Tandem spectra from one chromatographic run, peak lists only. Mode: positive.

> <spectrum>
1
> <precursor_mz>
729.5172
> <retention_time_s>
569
m/e, intensity [%]
727.5588, 13.3
713.4769, 13.9
711.5159, 30.8
448.2649, 33.2
447.2612, 73.6
431.2665, 16.8
430.2539, 34.1
429.2510, 100.0
414.2267, 15.8
216.1402, 20.2

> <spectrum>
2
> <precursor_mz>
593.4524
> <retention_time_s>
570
m/e, intensity [%]
593.4593, 25.7
591.4768, 42.0
591.3937, 10.0
590.4746, 47.2
322.3122, 13.1
316.2293, 20.7
315.2263, 100.0
313.2162, 15.2
301.2101, 33.8
277.2154, 18.3

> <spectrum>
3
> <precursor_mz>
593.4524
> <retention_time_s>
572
m/e, intensity [%]
593.4510, 22.0
591.4723, 40.3
590.4755, 44.7
316.2320, 17.9
315.2281, 100.0
314.2182, 16.5
313.2138, 37.5
301.2132, 34.2
277.2170, 11.6
95.0942, 11.0

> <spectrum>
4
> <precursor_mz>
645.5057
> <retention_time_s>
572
m/e, intensity [%]
645.5045, 66.0
643.5066, 7.6
611.6187, 5.0
364.2498, 12.0
363.2477, 54.4
352.2533, 15.1
351.2491, 100.0
331.2224, 8.2
263.1650, 5.3
209.1156, 15.8

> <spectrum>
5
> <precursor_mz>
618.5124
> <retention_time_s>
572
m/e, intensity [%]
618.5139, 92.0
616.4966, 74.0
615.4925, 88.7
540.0075, 13.7
334.2437, 15.6
333.2398, 43.1
323.2470, 15.7
322.2423, 24.6
321.2378, 100.0
319.2203, 15.3

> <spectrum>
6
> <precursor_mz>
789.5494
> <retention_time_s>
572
m/e, intensity [%]
789.5500, 100.0
787.6016, 8.8
786.5793, 12.0
730.5319, 6.5
729.5241, 10.9
677.4268, 8.1
617.4028, 7.4
297.0948, 19.9
279.0821, 13.1
184.0746, 17.0

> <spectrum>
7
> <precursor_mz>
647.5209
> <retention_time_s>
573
m/e, intensity [%]
647.5237, 100.0
645.5057, 33.4
632.4682, 9.2
630.4758, 7.0
394.2409, 4.4
364.2535, 7.6
363.2509, 27.9
352.2518, 18.0
351.2489, 90.6
209.1163, 7.9

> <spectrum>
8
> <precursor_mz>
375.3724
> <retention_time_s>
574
m/e, intensity [%]
375.3717, 100.0
361.3548, 0.9
360.3481, 4.0
163.1267, 1.1
150.1196, 1.2
149.1100, 0.6
138.1129, 0.8
137.1116, 13.3
136.1054, 1.0

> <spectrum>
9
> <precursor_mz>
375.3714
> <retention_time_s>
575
m/e, intensity [%]
375.3715, 100.0
360.3479, 3.8
150.1192, 1.4
149.1133, 0.9
138.1125, 1.1
137.1114, 17.5
136.1039, 1.2

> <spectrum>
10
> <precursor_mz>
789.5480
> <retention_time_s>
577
m/e, intensity [%]
789.5535, 100.0
787.6093, 12.5
786.5937, 8.6
786.5594, 10.4
729.5229, 18.3
677.4156, 10.0
617.4030, 12.6
297.0962, 41.5
279.0835, 37.9
184.0743, 75.3

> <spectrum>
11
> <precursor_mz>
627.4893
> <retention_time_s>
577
m/e, intensity [%]
627.4933, 100.0
625.5826, 16.1
625.5483, 15.6
625.4719, 32.3
610.4193, 11.6
367.3653, 36.8
366.2002, 13.5
365.3455, 45.3
345.2334, 24.3
317.2085, 77.3

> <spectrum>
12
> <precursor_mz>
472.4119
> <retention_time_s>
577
m/e, intensity [%]
442.3997, 9.2
441.3853, 39.1
440.3851, 100.0
230.1543, 15.0
228.1403, 23.4
217.1467, 10.6
215.1302, 10.2
207.1047, 63.3
166.0953, 10.7
165.0947, 59.0

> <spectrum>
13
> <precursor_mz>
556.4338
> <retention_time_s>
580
m/e, intensity [%]
166.0966, 13.3
165.0938, 100.0
128.0748, 74.5

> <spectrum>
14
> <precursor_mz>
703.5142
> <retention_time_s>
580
m/e, intensity [%]
703.5099, 100.0
701.5942, 3.1
701.5379, 8.5
700.5671, 3.3
639.4924, 5.1
592.3920, 6.5
591.3820, 20.4
479.2657, 7.5
431.2778, 4.4
184.0762, 25.6

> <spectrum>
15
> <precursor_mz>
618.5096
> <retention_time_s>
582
m/e, intensity [%]
618.5103, 77.9
616.4927, 64.3
615.4865, 100.0
336.2587, 11.4
335.2549, 53.6
333.2334, 31.6
332.2229, 31.9
331.2220, 19.7
321.2384, 11.8
319.2247, 31.3

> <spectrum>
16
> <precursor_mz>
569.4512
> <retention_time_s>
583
m/e, intensity [%]
569.4538, 52.4
566.5640, 14.3
317.2421, 9.9
316.2309, 17.5
315.2282, 100.0
315.1710, 9.8
311.3166, 16.5
303.2229, 11.5
290.2191, 7.3
289.2153, 21.0

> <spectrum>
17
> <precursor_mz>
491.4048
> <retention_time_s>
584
m/e, intensity [%]
491.4060, 100.0
488.4333, 5.3
475.4245, 4.9
460.4352, 4.3
208.0984, 6.1
207.1006, 35.6
189.1303, 4.5
165.0958, 11.0
137.1383, 4.5
137.0944, 4.8

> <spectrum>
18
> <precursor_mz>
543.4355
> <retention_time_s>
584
m/e, intensity [%]
543.4417, 23.3
541.5574, 28.7
541.4689, 7.1
540.5529, 18.8
317.2449, 10.1
316.2327, 26.2
315.2272, 100.0
289.2134, 7.8
207.1950, 6.3
206.1931, 73.4

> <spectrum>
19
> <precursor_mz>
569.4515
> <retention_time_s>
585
m/e, intensity [%]
569.4484, 17.0
566.5590, 6.3
317.2338, 4.2
316.2291, 20.3
315.2282, 100.0
303.2235, 6.2
293.2419, 4.6
289.2143, 22.0
277.2159, 5.3
95.0911, 4.7

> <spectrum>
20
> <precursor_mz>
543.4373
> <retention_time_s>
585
m/e, intensity [%]
543.4354, 45.1
541.5546, 66.2
540.5538, 55.9
540.4523, 14.5
317.2463, 15.9
316.2292, 22.1
315.2275, 71.7
289.2129, 13.0
256.2674, 15.7
206.1938, 100.0

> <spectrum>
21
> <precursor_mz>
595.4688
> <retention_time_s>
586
m/e, intensity [%]
595.4673, 69.8
317.2427, 5.9
316.2322, 18.7
315.2298, 100.0
303.2280, 13.1
301.2133, 5.0

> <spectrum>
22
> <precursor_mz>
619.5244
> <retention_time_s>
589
m/e, intensity [%]
619.5271, 97.9
617.5105, 100.0
616.5008, 10.2
354.3547, 16.5
353.3510, 55.1
337.3297, 13.1
336.3247, 60.8
323.2548, 44.8
322.2442, 12.6
321.2390, 63.4

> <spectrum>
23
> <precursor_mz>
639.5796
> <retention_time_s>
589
m/e, intensity [%]
639.5771, 100.0
637.4879, 6.3
361.2663, 4.6
359.2557, 11.8
357.2338, 4.5
345.2349, 4.9
331.2231, 4.4
318.2124, 4.7
317.2055, 9.4
232.1342, 4.1

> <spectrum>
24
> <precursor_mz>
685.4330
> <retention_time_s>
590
m/e, intensity [%]
685.4326, 100.0

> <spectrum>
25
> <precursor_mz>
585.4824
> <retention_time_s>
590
m/e, intensity [%]
585.4814, 100.0
583.5717, 8.6
583.4400, 7.0
582.5902, 17.1
582.4678, 4.2
570.4824, 5.1
331.2160, 11.0
305.2368, 5.4
304.2592, 5.8
303.2244, 18.8

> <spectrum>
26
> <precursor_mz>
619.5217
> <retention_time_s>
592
m/e, intensity [%]
619.5154, 69.8
617.5080, 100.0
616.4944, 17.5
540.0067, 15.8
353.3465, 26.3
336.3218, 40.1
333.2338, 12.7
323.2542, 36.7
322.2352, 12.8
321.2383, 40.3

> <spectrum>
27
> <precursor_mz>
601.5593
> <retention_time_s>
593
m/e, intensity [%]
601.5613, 100.0
599.6241, 6.4
599.5332, 5.1
599.4625, 3.7
599.4224, 2.7
598.6136, 4.7
367.3401, 3.7
350.3403, 3.0
341.3510, 4.7
318.2727, 2.6

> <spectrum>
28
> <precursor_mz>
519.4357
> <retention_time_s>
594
m/e, intensity [%]
519.4350, 100.0
517.4164, 5.9
516.5258, 4.9
516.4814, 3.7
516.4142, 5.4
482.3757, 3.7
319.2536, 17.7
265.1973, 3.8
223.1596, 7.3
146.0817, 3.6

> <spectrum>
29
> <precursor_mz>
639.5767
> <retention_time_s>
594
m/e, intensity [%]
639.5784, 100.0
637.4852, 7.3
625.4379, 9.2
624.4485, 11.4
361.2770, 4.2
359.2651, 4.2
317.2104, 5.6
232.1331, 22.9
225.1102, 8.0
204.1017, 4.1

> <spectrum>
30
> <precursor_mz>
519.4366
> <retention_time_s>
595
m/e, intensity [%]
519.4384, 100.0
517.4777, 8.9
517.4352, 5.2
517.3743, 6.2
486.4095, 8.1
462.4682, 5.2
319.2564, 7.2
264.2682, 11.7
233.1971, 5.3
223.1649, 5.7

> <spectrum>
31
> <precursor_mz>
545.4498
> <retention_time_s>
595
m/e, intensity [%]
545.4492, 100.0
543.5593, 19.0
543.4547, 9.7
542.5440, 11.1
542.4214, 7.4
320.2664, 7.9
319.2527, 6.5
291.2321, 6.7
264.2682, 19.0
249.1865, 9.5

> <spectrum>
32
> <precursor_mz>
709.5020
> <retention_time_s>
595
m/e, intensity [%]
707.5508, 19.6
706.5850, 17.1
706.5333, 9.3
643.5255, 15.9
642.5133, 54.4
641.5102, 100.0
495.2513, 12.1
432.2738, 11.3
431.2691, 43.8
401.2195, 10.0

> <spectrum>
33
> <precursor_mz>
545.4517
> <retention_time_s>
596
m/e, intensity [%]
545.4594, 100.0
543.5595, 19.5
543.4522, 7.7
542.5443, 8.9
542.3925, 6.4
512.4418, 10.0
319.2660, 9.1
291.2251, 8.5
264.2665, 8.4
206.1914, 7.2

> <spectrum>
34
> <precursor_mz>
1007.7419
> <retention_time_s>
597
m/e, intensity [%]
1007.7426, 100.0
1005.6841, 4.3
1004.7365, 2.3
1004.6835, 3.7
1003.6857, 3.1
310.2779, 3.7
309.2813, 4.8
309.2691, 4.1
307.2578, 4.3
164.9249, 2.9

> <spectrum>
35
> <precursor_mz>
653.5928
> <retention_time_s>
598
m/e, intensity [%]
653.5930, 100.0
651.6580, 0.9
651.5165, 1.2
650.5221, 1.5
650.4847, 1.0
625.6404, 1.2
589.5399, 1.9
588.5334, 4.2
373.2681, 1.1
317.2050, 2.7

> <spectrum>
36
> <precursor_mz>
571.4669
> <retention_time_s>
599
m/e, intensity [%]
571.4649, 100.0
569.5848, 11.9
569.4950, 2.8
568.5826, 12.6
319.2615, 2.1
315.2271, 2.9
304.2317, 3.4
303.2298, 7.7
291.2275, 9.1
275.1997, 2.1

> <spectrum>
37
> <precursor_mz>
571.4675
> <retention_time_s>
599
m/e, intensity [%]
571.4680, 100.0
569.5761, 7.0
569.5005, 1.8
568.5782, 10.1
319.2618, 1.5
304.2257, 1.3
303.2288, 10.6
292.2254, 1.4
291.2273, 8.7
275.1980, 3.4

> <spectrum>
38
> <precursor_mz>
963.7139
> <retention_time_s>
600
m/e, intensity [%]
963.7113, 100.0
961.7062, 3.7
960.7578, 2.6
960.7077, 3.0
959.7723, 1.8
959.7115, 2.2
310.2815, 1.9
309.2737, 4.7
307.2595, 3.3
226.9570, 2.1

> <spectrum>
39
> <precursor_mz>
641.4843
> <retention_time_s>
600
m/e, intensity [%]
625.4414, 4.0
624.4417, 8.7
233.1377, 18.4
232.1342, 100.0
204.1042, 21.1

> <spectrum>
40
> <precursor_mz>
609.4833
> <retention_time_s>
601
m/e, intensity [%]
609.4841, 11.3
607.5929, 12.1
607.4659, 11.5
331.2207, 28.3
330.2488, 21.9
329.2424, 100.0
327.2290, 17.0
326.2170, 7.3
325.2038, 13.6
303.2223, 10.2

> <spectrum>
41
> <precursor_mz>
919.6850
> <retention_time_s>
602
m/e, intensity [%]
919.6817, 100.0
917.6354, 13.8
916.7034, 2.3
916.6449, 2.8
915.6733, 2.4
886.6809, 2.4
849.6627, 2.1
848.6623, 3.4
351.1068, 4.1
309.2742, 2.6

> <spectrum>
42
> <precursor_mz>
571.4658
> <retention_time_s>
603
m/e, intensity [%]
571.4657, 100.0
569.5846, 5.5
569.4811, 1.6
568.5770, 6.4
538.4622, 1.9
318.2487, 2.6
317.2425, 12.3
303.2244, 1.9
291.2281, 2.5
277.2121, 2.4

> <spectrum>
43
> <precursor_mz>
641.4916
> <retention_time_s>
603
m/e, intensity [%]
639.5698, 5.9
625.4351, 5.3
624.4381, 9.6
571.4672, 6.0
359.2532, 18.1
233.1360, 15.2
232.1338, 100.0
204.1039, 18.5

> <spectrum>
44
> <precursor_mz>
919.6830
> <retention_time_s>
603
m/e, intensity [%]
919.6846, 100.0
917.6351, 20.6
916.6732, 3.6
886.6779, 3.8
849.6691, 3.8
849.6315, 5.3
848.6606, 6.7
351.0999, 6.7
311.1130, 3.2
307.2287, 3.2

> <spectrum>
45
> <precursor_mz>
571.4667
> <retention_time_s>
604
m/e, intensity [%]
571.4666, 100.0
569.5800, 7.1
569.4424, 1.6
568.5803, 7.4
538.4512, 3.2
318.2493, 3.6
317.2420, 21.3
306.1572, 1.3
291.2272, 1.3
277.2128, 4.3

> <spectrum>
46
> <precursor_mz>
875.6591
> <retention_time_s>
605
m/e, intensity [%]
875.6628, 100.0
873.6326, 4.6
872.7319, 3.9
872.6883, 4.3
872.6039, 6.2
807.5989, 3.5
751.4819, 3.2
598.4568, 3.1
299.1284, 3.1
146.9826, 2.8

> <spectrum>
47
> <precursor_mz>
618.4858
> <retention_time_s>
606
m/e, intensity [%]
618.4894, 30.8
616.4796, 8.9
615.5811, 5.4
602.4629, 6.1
218.1488, 6.4
217.1448, 48.0
216.1384, 100.0
202.1218, 20.6
201.1161, 41.8
188.1076, 5.4

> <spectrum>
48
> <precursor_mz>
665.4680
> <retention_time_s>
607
m/e, intensity [%]
647.4894, 8.4
646.4787, 13.0
619.4819, 8.9
618.4832, 18.7
599.4932, 11.1
598.4887, 43.4
597.4828, 100.0
317.2463, 14.1
216.1415, 8.9
165.0956, 8.6

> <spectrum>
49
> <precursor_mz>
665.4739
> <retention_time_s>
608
m/e, intensity [%]
647.4846, 8.3
646.4835, 19.6
619.4931, 21.2
618.4785, 35.2
599.4931, 10.7
598.4869, 44.0
597.4836, 100.0
317.2440, 19.8
218.1208, 10.5
216.1402, 15.3

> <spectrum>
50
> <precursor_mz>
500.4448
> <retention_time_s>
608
m/e, intensity [%]
469.4203, 45.9
468.4171, 100.0
452.3860, 13.1
242.1566, 6.4
230.1529, 23.6
228.1404, 9.5
217.1453, 10.0
216.1364, 7.2
215.1324, 17.0
188.1112, 5.9

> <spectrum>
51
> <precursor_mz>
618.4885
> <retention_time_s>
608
m/e, intensity [%]
618.4905, 53.5
616.4706, 24.0
615.6467, 12.6
615.4940, 20.7
602.4562, 12.4
331.2262, 19.2
217.1438, 44.5
216.1412, 100.0
202.1236, 32.8
201.1169, 51.9

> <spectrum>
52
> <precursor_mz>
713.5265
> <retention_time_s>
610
m/e, intensity [%]
713.5317, 7.6
433.2720, 7.8
432.2704, 27.4
431.2657, 100.0
416.2467, 8.6
401.2129, 7.2
375.2048, 6.7
232.1338, 6.0
229.1318, 7.4
216.1410, 11.5

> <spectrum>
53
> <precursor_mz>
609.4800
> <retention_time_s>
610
m/e, intensity [%]
609.4766, 17.2
328.2255, 19.6
327.2245, 100.0

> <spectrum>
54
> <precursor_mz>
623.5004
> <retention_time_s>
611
m/e, intensity [%]
623.4999, 35.3
621.6112, 33.7
621.5220, 12.8
620.5302, 15.4
540.0054, 40.5
477.9908, 14.6
413.9711, 16.3
393.9732, 17.4
344.2670, 16.4
343.2597, 100.0

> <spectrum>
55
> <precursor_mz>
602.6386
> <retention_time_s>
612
m/e, intensity [%]
602.6390, 100.0
600.6138, 7.8
600.5002, 8.4
599.6267, 12.4
599.4847, 29.8
348.1585, 8.1
318.2444, 9.9
317.2387, 15.3
316.2374, 20.6
204.1015, 15.1

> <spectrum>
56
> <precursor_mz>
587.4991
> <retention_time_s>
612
m/e, intensity [%]
587.5052, 100.0
585.6082, 17.3
585.4880, 10.3
584.6247, 5.0
572.5103, 7.4
350.3380, 4.9
324.2611, 6.4
322.2306, 15.0
306.2493, 4.2
305.2402, 12.7

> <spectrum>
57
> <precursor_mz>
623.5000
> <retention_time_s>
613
m/e, intensity [%]
623.4926, 17.6
621.6037, 6.4
621.5591, 5.2
621.5025, 10.7
620.4937, 17.9
540.0162, 16.9
345.2700, 4.7
344.2641, 27.6
343.2609, 100.0
303.2245, 8.0

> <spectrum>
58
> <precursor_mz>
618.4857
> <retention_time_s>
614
m/e, intensity [%]
618.4863, 100.0
603.4630, 6.0
602.4574, 15.6
352.1892, 12.2
340.1876, 3.5
335.1657, 6.8
324.1572, 6.4
216.1381, 3.8
188.1093, 18.4
151.0782, 13.3

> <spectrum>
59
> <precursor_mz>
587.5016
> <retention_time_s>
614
m/e, intensity [%]
587.4990, 100.0
585.6097, 15.6
585.4786, 40.1
585.3915, 10.3
572.5081, 10.8
350.3235, 6.5
322.2240, 7.3
305.2431, 24.5
303.2309, 9.5
231.1290, 5.7

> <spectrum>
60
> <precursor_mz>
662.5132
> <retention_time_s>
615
m/e, intensity [%]
662.5146, 7.8
646.5000, 6.7
645.5018, 19.4
644.5029, 47.7
597.4695, 8.1
315.2274, 19.3
249.1308, 13.7
248.1285, 100.0
202.1236, 8.1
149.1000, 8.1

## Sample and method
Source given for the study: animalia
Instrument: maXis
Preparation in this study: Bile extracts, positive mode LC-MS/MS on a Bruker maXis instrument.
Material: bile
Method: positive mode LC-MS/MS, maXis
Study: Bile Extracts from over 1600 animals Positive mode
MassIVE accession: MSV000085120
